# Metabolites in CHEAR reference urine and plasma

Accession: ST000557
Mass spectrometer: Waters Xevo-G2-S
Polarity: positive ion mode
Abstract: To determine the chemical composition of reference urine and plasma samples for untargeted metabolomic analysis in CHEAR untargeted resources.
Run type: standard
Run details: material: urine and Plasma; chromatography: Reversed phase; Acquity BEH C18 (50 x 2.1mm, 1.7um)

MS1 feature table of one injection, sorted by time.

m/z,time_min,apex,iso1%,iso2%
176.970,5.64,2.5e2,-,-
312.865,5.64,1.9e2,-,-
188.059,5.66,4.9e2,-,-
118.065,5.66,4.5e2,-,-
177.959,5.66,3.3e2,-,-
447.295,5.66,3.0e2,-,-
331.897,5.66,2.5e2,-,-
215.087,5.66,2.4e2,-,-
261.128,5.66,1.9e2,-,-
133.063,5.66,1.7e2,-,-
167.550,5.67,5.1e2,-,-
264.929,5.67,2.8e2,-,-
322.890,5.69,4.5e2,-,-
219.987,5.69,3.9e2,-,-
556.313,5.69,3.8e2,-,-
330.227,5.69,3.2e2,-,-
151.037,5.69,2.5e2,-,-
274.032,5.69,2.5e2,-,-
140.964,5.69,2.2e2,-,-
160.963,5.69,1.7e2,-,-
308.889,5.71,4.7e2,-,-
304.890,5.71,3.4e2,-,-
278.885,5.71,3.3e2,-,-
337.116,5.71,1.7e2,-,-
331.883,5.72,4.6e2,-,-
112.519,5.72,4.3e2,-,-
282.912,5.72,3.7e2,-,-
217.108,5.72,3.2e2,-,-
104.102,5.72,3.1e2,-,-
158.010,5.72,3.0e2,-,-
144.977,5.74,4.3e2,-,-
498.342,5.74,4.2e2,-,-
267.937,5.74,3.8e2,-,-
176.961,5.74,3.0e2,-,-
255.947,5.74,2.7e2,-,-
476.303,5.74,2.3e2,-,-
151.028,5.74,2.3e2,-,-
132.037,5.74,1.8e2,-,-
90.506,5.74,1.3e2,-,-
177.966,5.76,5.2e2,-,-
149.950,5.76,4.8e2,-,-
498.365,5.76,4.8e2,-,-
328.226,5.76,3.9e2,-,-
208.101,5.76,3.9e2,-,-
109.520,5.76,3.5e2,-,-
114.016,5.76,3.3e2,-,-
305.150,5.76,2.2e2,-,-
146.981,5.77,3.5e2,-,-
130.007,5.77,3.5e2,-,-
154.990,5.77,3.2e2,-,-
284.196,5.77,3.2e2,-,-
388.258,5.77,2.0e2,-,-
403.828,5.77,1.3e2,-,-
159.957,5.79,4.3e2,-,-
237.047,5.79,4.1e2,-,-
183.993,5.79,3.1e2,-,-
393.208,5.79,3.0e2,-,-
224.127,5.81,3.7e2,-,-
144.992,5.81,3.6e2,-,-
111.517,5.81,3.2e2,-,-
171.983,5.81,3.1e2,-,-
178.120,5.81,2.0e2,-,-
437.236,5.81,1.8e2,-,-
186.989,5.82,5.0e2,-,-
184.958,5.82,3.8e2,-,-
261.130,5.82,3.5e2,-,-
389.257,5.82,3.4e2,-,-
296.855,5.82,3.2e2,-,-
182.953,5.82,2.9e2,-,-
113.015,5.82,2.6e2,-,-
383.857,5.82,2.5e2,-,-
203.990,5.82,2.4e2,-,-
188.976,5.82,2.2e2,-,-
286.866,5.84,5.2e2,-,-
130.166,5.84,4.7e2,-,-
293.860,5.84,3.1e2,-,-
133.062,5.84,2.8e2,-,-
126.991,5.84,1.5e2,-,-
401.830,5.86,3.2e2,-,-
372.250,5.86,2.9e2,-,-
181.993,5.86,2.5e2,-,-
224.122,5.86,2.1e2,-,-
111.536,5.88,4.8e2,-,-
331.875,5.88,3.0e2,-,-
190.984,5.88,2.6e2,-,-
498.340,5.88,2.4e2,-,-
303.862,5.88,1.8e2,-,-
186.020,5.89,4.5e2,-,-
112.516,5.89,4.3e2,-,-
81.521,5.89,4.1e2,-,-
102.534,5.89,3.8e2,-,-
287.869,5.89,3.4e2,-,-
432.284,5.89,3.2e2,-,-
111.531,5.89,2.7e2,-,-
107.059,5.89,2.0e2,-,-
123.047,5.91,5.2e2,-,-
557.282,5.91,4.8e2,-,-
171.155,5.91,3.1e2,-,-
372.263,5.91,3.1e2,-,-
264.938,5.91,3.1e2,-,-
